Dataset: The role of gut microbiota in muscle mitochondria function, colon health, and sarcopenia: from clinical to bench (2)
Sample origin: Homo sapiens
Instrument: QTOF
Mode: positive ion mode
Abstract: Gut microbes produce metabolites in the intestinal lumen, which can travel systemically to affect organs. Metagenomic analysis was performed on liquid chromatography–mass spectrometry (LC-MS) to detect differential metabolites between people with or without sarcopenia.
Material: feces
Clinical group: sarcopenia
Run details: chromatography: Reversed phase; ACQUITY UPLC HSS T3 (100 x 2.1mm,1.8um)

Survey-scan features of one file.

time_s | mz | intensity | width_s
226 | 347.2 | 2.8e2 | 7
227 | 713.3 | 1.2e3 | 3
227 | 355.2 | 5.5e2 | 3
227 | 109.1 | 5.5e2 | 41
227 | 306.2 | 3.3e2 | 2
227 | 266.1 | 1.8e3 | 4
227 | 194.1 | 1.8e3 | 4
227 | 339.2 | 1.1e3 | 3
227 | 357.7 | 7.9e2 | 3
227 | 360.2 | 6.1e2 | 3
227 | 349.2 | 3.7e2 | 3
227 | 255.1 | 3.2e2 | 6
227 | 151.1 | 2.9e2 | 6
228 | 355.2 | 1.1e3 | 4
228 | 209.1 | 6.6e2 | 11
228 | 323.2 | 4.3e2 | 8
228 | 235.2 | 1.6e3 | 3
228 | 249.1 | 7.1e2 | 8
228 | 172.1 | 2.8e2 | 8
228 | 336.2 | 2.5e2 | 3
229 | 227.1 | 1.0e3 | 7
229 | 227.1 | 4.7e2 | 2
229 | 107.1 | 3.0e2 | 3
229 | 190.1 | 8.3e2 | 3
229 | 337.7 | 5.8e2 | 2
229 | 648.4 | 4.8e2 | 4
229 | 476.8 | 4.1e2 | 4
229 | 930.5 | 3.2e2 | 2
230 | 673.3 | 1.7e3 | 3
230 | 474.3 | 5.0e2 | 3
230 | 321.2 | 3.5e2 | 6
230 | 341.2 | 1.0e3 | 2
230 | 311.1 | 4.0e2 | 27
230 | 299.1 | 3.7e2 | 9
230 | 127.1 | 3.7e2 | 14
230 | 212.1 | 3.1e2 | 5
230 | 363.2 | 3.0e2 | 3
230 | 191.1 | 2.5e2 | 5
230 | 130.2 | 2.3e2 | 2
231 | 214.1 | 5.0e2 | 6
